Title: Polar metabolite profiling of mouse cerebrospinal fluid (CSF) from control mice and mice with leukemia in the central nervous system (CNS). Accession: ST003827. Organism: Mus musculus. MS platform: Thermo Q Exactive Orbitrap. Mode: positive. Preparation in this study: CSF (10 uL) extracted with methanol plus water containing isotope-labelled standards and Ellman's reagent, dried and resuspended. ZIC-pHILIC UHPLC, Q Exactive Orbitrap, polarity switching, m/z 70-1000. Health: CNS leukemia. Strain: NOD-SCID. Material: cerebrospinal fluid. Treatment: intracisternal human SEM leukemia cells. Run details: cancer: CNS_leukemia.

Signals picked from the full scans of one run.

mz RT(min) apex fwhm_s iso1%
74.096 0.06 1.0e8 7 -
74.096 0.44 6.1e7 7 0
74.096 0.49 6.1e7 6 0
118.086 0.49 2.5e6 15 -
74.096 0.59 4.7e7 9 -
83.060 0.71 4.2e6 13 -
74.096 0.89 4.1e7 9 -
74.096 0.99 3.9e7 13 -
118.086 0.99 2.5e6 25 -
83.060 1.28 4.6e6 32 -
74.096 1.42 3.4e7 28 -
290.188 1.67 9.5e6 11 51
441.787 1.67 3.3e6 13 55
294.860 1.67 3.0e6 10 42
300.198 1.69 1.4e7 10 32
256.850 1.69 1.3e7 10 43
434.779 1.69 1.2e7 14 50
350.206 1.69 4.7e6 11 35
384.771 1.72 1.6e7 14 45
488.299 1.75 1.6e7 16 31
293.190 1.75 1.3e7 17 33
388.211 1.75 1.0e7 16 25
391.072 1.75 4.2e6 6 -
449.347 1.77 5.9e7 14 27
267.171 1.77 5.2e6 16 -
380.190 1.77 3.3e6 14 23
393.285 1.80 6.6e7 16 23
421.316 1.80 4.7e7 13 23
376.258 1.80 2.7e7 16 22
446.991 1.80 2.2e7 11 18
585.373 1.80 6.0e6 13 32
470.067 1.80 5.5e6 13 17
502.039 1.80 4.8e6 16 22
462.965 1.80 3.4e6 11 16
442.036 1.82 2.1e7 11 18
870.993 1.82 7.0e6 13 39
343.153 1.82 6.5e6 14 23
486.264 1.82 5.7e6 13 27
352.159 1.82 5.6e6 13 16
478.964 1.82 3.6e6 11 21
460.268 1.85 1.0e8 13 28
415.210 1.85 5.0e7 14 24
432.237 1.85 4.1e7 14 27
243.182 1.85 2.7e7 16 28
332.148 1.85 2.3e7 13 20
163.075 1.85 1.4e7 17 11
474.008 1.85 1.2e7 11 19
119.085 1.85 4.4e6 14 11
416.227 1.85 4.1e6 13 24
105.033 1.85 3.1e6 14 -
149.059 1.88 7.6e7 13 10
360.179 1.88 4.0e7 13 23
315.122 1.88 3.1e7 11 19
485.357 1.88 7.9e6 13 32
311.184 1.88 6.7e6 9 21
118.065 1.88 4.4e6 11 9
356.242 1.88 3.6e6 9 18
316.211 1.90 5.5e6 13 19
288.252 1.90 4.0e6 11 20
476.263 1.90 3.3e6 11 36
239.127 1.90 2.5e6 9 -
613.349 1.96 3.2e7 11 35
652.302 1.96 2.8e7 11 39
361.094 1.96 3.2e6 9 -
564.358 1.98 3.7e6 10 -
217.106 1.98 3.1e6 11 -
558.268 1.98 2.7e6 9 37
251.184 2.01 3.4e6 11 -
220.088 2.04 2.3e7 16 -
476.305 2.04 7.4e6 13 22
235.089 2.04 5.9e6 19 15
520.331 2.04 4.7e6 13 38
238.004 2.04 3.3e6 22 -
296.104 2.04 3.0e6 17 -
544.252 2.04 2.6e6 10 -
128.062 2.04 2.5e6 21 -
238.099 2.06 3.9e9 17 14
239.097 2.06 1.6e7 19 -
241.093 2.06 4.7e6 17 -
630.300 2.06 4.4e6 10 39
274.200 2.06 4.1e6 10 -
152.026 2.06 3.9e6 16 -
240.112 2.06 2.6e6 25 -
116.062 2.06 2.6e6 8 -
238.089 2.09 2.0e7 17 -
432.279 2.09 1.3e7 10 18
238.083 2.09 8.8e6 19 -
222.085 2.09 6.2e6 17 -
360.201 2.09 2.9e6 10 -
125.015 2.12 9.7e7 17 7
166.042 2.12 1.9e7 24 10
388.253 2.12 1.8e7 10 15
249.115 2.12 6.7e6 17 -
189.046 2.12 5.3e6 19 -
165.010 2.12 4.1e6 22 -
115.054 2.12 3.4e6 22 -
170.117 2.12 3.3e6 13 -
236.083 2.12 3.3e6 16 -
238.075 2.12 3.1e6 21 -
228.159 2.14 8.8e7 10 11
179.062 2.14 5.0e7 21 12
344.227 2.14 2.2e7 8 18
208.060 2.14 2.1e7 21 7
502.241 2.14 5.4e6 5 -
238.118 2.14 4.6e6 19 -
327.200 2.14 3.6e6 8 -
500.226 2.14 3.2e6 10 -
251.111 2.14 2.7e6 14 -
350.116 2.17 3.3e7 11 17
300.201 2.17 1.7e7 8 -
283.174 2.17 1.1e7 6 -
372.098 2.17 2.7e6 26 -
586.274 2.17 2.5e6 6 -
302.195 2.19 3.4e7 6 19
239.148 2.19 1.4e7 13 13
74.096 2.19 8.2e6 8 -
396.131 2.19 6.3e6 34 28
168.039 2.19 6.0e6 24 -
165.046 2.19 4.0e6 19 -
402.211 2.19 3.8e6 5 -
284.206 2.19 2.8e6 11 -
224.083 2.22 8.7e8 18 13
207.057 2.22 1.7e8 19 -
254.093 2.22 1.5e8 19 12
209.054 2.22 5.1e7 19 12
206.073 2.22 7.0e6 18 18
163.031 2.22 5.9e6 24 -
256.175 2.22 3.1e6 13 -
339.110 2.22 2.7e6 18 -
224.095 2.25 5.2e6 16 -
240.069 2.25 5.0e6 21 -
224.074 2.25 3.9e6 10 -
222.068 2.27 5.4e6 29 -
225.081 2.27 2.7e6 19 -
235.099 2.30 2.3e7 18 15
265.109 2.35 3.5e7 18 15
137.071 2.35 1.9e7 16 6
121.076 2.35 1.1e7 6 -
221.110 2.38 3.8e8 21 12
295.120 2.38 7.4e7 22 17
195.122 2.38 1.7e7 21 11
237.105 2.38 1.5e7 24 -
223.052 2.38 3.8e6 22 23
209.072 2.38 3.5e6 16 -
177.046 2.41 6.1e6 19 13
327.127 2.43 3.2e6 26 -
240.078 2.46 2.9e8 19 13
195.057 2.46 1.6e7 18 -
205.041 2.46 5.2e6 19 13
197.054 2.46 4.6e6 18 12
114.091 2.46 4.3e6 16 -
151.031 2.46 3.8e6 35 -
190.097 2.49 7.9e6 16 14
83.060 2.49 6.9e6 75 -
121.076 2.51 2.9e7 11 -
325.130 2.51 9.7e6 24 20
212.095 2.51 7.3e6 124 -
195.076 2.51 3.4e6 30 16
136.063 2.51 2.6e6 14 -
167.081 2.54 3.3e8 16 9
239.066 2.54 6.7e7 29 -
149.071 2.54 3.8e7 16 8
125.071 2.54 9.6e6 19 8
341.140 2.54 6.1e6 11 16
221.092 2.54 4.5e6 22 15
214.107 2.54 3.6e6 18 -
228.086 2.54 2.6e6 34 12
251.094 2.57 6.4e6 22 14
323.086 2.59 2.5e6 46 -
240.070 2.62 4.8e6 21 -
83.060 2.65 5.8e6 8 -
281.104 2.67 6.1e6 24 19
251.102 2.73 1.1e7 22 16
151.096 2.73 9.8e6 19 7
95.060 2.73 6.8e6 11 6
74.096 2.81 2.0e7 91 -
197.092 2.81 1.2e7 18 10
311.115 2.81 1.1e7 26 19
169.097 2.81 6.6e6 29 9
122.081 2.81 4.8e6 35 -
187.060 2.81 4.7e6 14 13
202.180 2.83 3.2e7 26 11
171.076 2.83 3.5e6 18 9
111.055 2.86 5.8e6 14 -
158.117 2.86 3.3e6 22 11
157.060 2.91 4.1e6 16 9
196.060 2.91 3.2e6 27 12
118.086 2.97 4.5e6 38 7
128.051 2.97 2.8e6 11 -
102.055 2.99 2.2e7 13 4
83.060 2.99 2.1e7 14 5
156.065 2.99 1.9e7 51 7
137.071 2.99 1.3e7 22 8
155.081 3.02 1.5e8 18 7
166.097 3.02 2.4e7 34 9
227.066 3.02 2.8e6 30 12
267.097 3.02 2.6e6 34 13
123.055 3.05 1.5e8 13 6
212.055 3.05 1.0e7 32 10
134.081 3.05 3.5e6 19 -
153.066 3.13 1.2e7 18 8
168.065 3.13 8.0e6 19 8
97.076 3.13 5.3e6 16 -
201.087 3.15 4.6e6 22 9
136.087 3.15 3.7e6 22 -
171.112 3.15 3.6e6 89 -
246.169 3.15 3.2e6 30 16
227.102 3.15 3.0e6 29 12
243.097 3.15 2.8e6 22 12
237.042 3.15 2.6e6 22 -
141.066 3.18 1.1e7 14 6
417.020 3.21 2.2e7 19 18
313.102 3.23 1.6e7 16 12
232.081 3.23 7.2e6 18 11
144.982 3.23 4.9e6 22 6
128.070 3.23 4.8e6 13 7
200.055 3.23 3.9e6 21 -
113.071 3.29 1.8e7 10 -
187.071 3.29 5.7e6 18 7
126.055 3.31 3.8e6 41 -
172.060 3.34 3.2e6 14 -
142.050 3.42 8.8e6 13 7
354.155 3.45 5.0e6 11 15
217.070 3.45 4.0e6 19 9
170.081 3.45 3.6e6 17 9
121.076 3.45 3.5e6 29 -
343.130 3.47 3.1e7 13 14
342.133 3.47 7.3e6 13 -
326.124 3.47 3.6e6 11 10
139.086 3.47 2.6e6 21 7
127.086 3.50 1.2e8 27 7
109.076 3.50 4.5e6 27 -
101.071 3.50 2.5e6 29 -
185.092 3.53 3.3e8 24 9
144.065 3.53 2.6e6 41 -
193.078 3.53 2.5e6 17 16
221.092 3.58 3.0e6 21 -
95.060 3.63 1.4e7 13 5
198.076 3.63 5.4e6 19 11
257.112 3.63 2.7e6 30 -
113.071 3.66 3.8e8 21 0
114.074 3.66 2.3e7 19 2
232.154 3.66 4.2e6 32 13
450.932 3.68 9.0e6 21 17
477.949 3.68 4.0e6 59 18
114.068 3.68 2.7e6 21 -
118.122 3.71 9.6e6 19 6
113.067 3.71 3.3e6 14 -
113.068 3.71 2.8e6 13 -
83.060 3.79 5.4e6 17 -
269.046 3.79 2.9e6 13 10
171.076 3.82 8.8e6 29 8
131.034 3.82 3.9e6 13 8
143.081 3.84 2.1e7 17 -
168.065 3.84 6.7e6 17 8
150.076 3.92 5.1e6 30 6
150.112 3.95 3.3e6 11 6
343.113 4.00 1.9e7 25 16
213.087 4.00 6.2e6 73 -
445.977 4.03 7.7e7 67 16
157.097 4.03 9.9e6 33 9
154.050 4.03 6.1e6 19 -
474.008 4.03 2.8e6 74 -
172.060 4.05 1.4e8 19 8
257.076 4.13 1.2e8 71 11
215.102 4.13 1.6e7 44 10
176.091 4.13 5.3e6 24 7
200.091 4.13 2.7e6 30 12
230.065 4.13 2.5e6 21 10
180.086 4.19 1.6e7 30 6
270.096 4.19 3.1e6 21 15
83.060 4.21 5.1e6 14 -
174.076 4.24 1.2e7 24 8
113.071 4.24 7.0e6 6 -
130.050 4.26 1.8e7 16 5
139.050 4.26 8.8e6 17 6
122.081 4.26 2.9e6 27 -
83.060 4.32 5.3e6 19 -
162.076 4.37 1.3e7 41 -
120.065 4.40 7.4e6 11 -
127.039 4.42 4.5e6 29 7
143.081 4.45 2.1e8 22 7
202.071 4.48 4.1e6 13 9
218.138 4.53 4.0e6 32 -
251.102 4.53 2.8e6 27 -
186.076 4.56 8.3e6 22 8
269.112 4.56 3.6e6 51 16
286.091 4.56 2.5e6 52 14
130.159 4.58 3.2e6 6 -
287.123 4.58 3.2e6 35 -
114.066 4.61 4.2e7 17 5
117.085 4.61 1.4e7 16 4
83.060 4.61 4.6e6 33 -
142.050 4.61 3.5e6 36 9
125.071 4.63 2.5e7 35 7
129.066 4.63 5.5e6 16 5
141.066 4.63 2.8e6 17 7
130.159 4.71 1.1e7 16 8
192.086 4.79 1.8e7 29 8
201.087 4.79 1.4e7 40 9
289.054 4.79 3.5e6 19 13
245.112 4.79 3.5e6 59 13
158.117 4.82 9.0e6 22 9
118.086 4.85 3.2e6 11 8
187.107 4.85 2.8e6 32 -
120.065 4.90 6.6e6 14 -
74.096 4.92 5.7e6 11 -
166.086 4.95 3.3e7 24 9
176.113 4.98 4.4e7 22 -
120.081 4.98 2.0e7 24 8
175.110 4.98 3.3e6 22 -
129.104 5.03 2.2e7 22 -
120.065 5.03 6.5e6 27 -
102.055 5.03 4.1e6 19 -
148.060 5.06 8.0e6 82 -
206.102 5.06 2.8e6 30 -
195.076 5.14 3.5e6 24 -
142.050 5.16 2.6e6 24 -
202.071 5.24 6.5e6 24 9
83.060 5.24 4.2e6 21 -
173.092 5.35 1.2e8 21 7
111.055 5.43 1.1e7 14 6
129.066 5.43 5.1e6 13 7
415.008 5.45 1.7e7 82 -
415.999 5.45 8.5e6 82 -
220.117 5.45 5.2e6 100 -
811.974 5.45 4.9e6 84 -
144.102 5.45 4.3e6 21 9
132.102 5.48 1.4e7 33 -
414.005 5.69 1.1e8 82 -
809.976 5.69 2.1e7 82 36
590.052 5.72 4.5e6 11 25
276.071 5.72 3.4e6 14 10
192.086 5.74 7.9e7 32 7
215.066 5.74 9.4e6 16 8
415.097 5.74 3.7e6 10 15
287.087 5.74 3.5e6 10 14
144.982 5.77 4.3e6 24 5
83.060 5.77 4.0e6 27 -
204.123 5.80 2.0e8 16 10
118.086 5.85 2.0e8 8 -
102.055 5.85 6.4e6 13 -
158.044 5.88 3.4e6 17 7
148.097 5.90 5.7e6 16 6
86.096 5.93 4.3e6 21 6
231.097 5.96 1.1e7 27 -
92.110 5.96 7.5e6 13 -
139.119 5.98 3.9e7 19 -
119.089 5.98 1.6e7 19 2
217.081 5.98 5.7e6 21 9
118.086 6.01 2.8e8 16 0
102.055 6.03 2.9e7 8 -
176.091 6.03 6.1e6 21 9
248.148 6.06 3.9e6 24 -
225.086 6.09 5.4e6 22 11
263.075 6.11 4.3e6 55 13
282.119 6.11 4.1e6 22 14
150.112 6.14 3.1e6 13 -
83.060 6.19 5.9e6 35 -
102.055 6.22 8.8e7 6 -
238.099 6.22 1.9e7 6 15
150.058 6.22 1.7e7 11 -
143.081 6.22 1.1e7 17 -
224.083 6.22 4.5e6 6 -
113.071 6.22 2.6e6 35 -
188.070 6.27 9.7e6 17 12
205.097 6.27 8.7e6 19 -
74.096 6.30 2.2e7 10 -
138.048 6.30 7.7e6 16 -
125.071 6.30 5.9e6 24 -
185.092 6.33 4.4e7 76 9
156.072 6.33 2.4e7 24 -
133.032 6.33 3.6e6 16 -
158.154 6.33 3.6e6 22 9
102.055 6.35 1.3e8 8 5
203.102 6.35 1.2e8 25 9
120.065 6.35 1.1e8 35 4
90.055 6.35 1.6e7 30 4
275.123 6.35 6.6e6 30 12
138.076 6.35 4.4e6 17 5
84.044 6.35 3.4e6 38 -
125.071 6.38 5.8e6 49 7
72.044 6.38 3.1e6 33 -
143.081 6.40 1.4e7 16 7
138.076 6.43 4.3e6 19 -
119.081 6.48 7.7e6 36 5
138.055 6.48 7.0e6 24 8
83.060 6.48 6.5e6 277 -
245.160 6.48 4.4e6 24 -
159.076 6.56 4.8e7 13 7
141.066 6.59 4.0e7 17 6
123.055 6.59 4.0e6 21 -
161.092 6.62 5.0e6 52 7
74.096 6.64 2.8e7 10 -
155.081 6.67 1.2e7 117 -
88.076 6.72 4.2e6 16 5
74.096 6.83 3.2e7 24 -
171.076 6.83 1.6e7 30 -
179.081 6.85 2.6e6 33 -
203.139 6.93 7.8e6 25 10
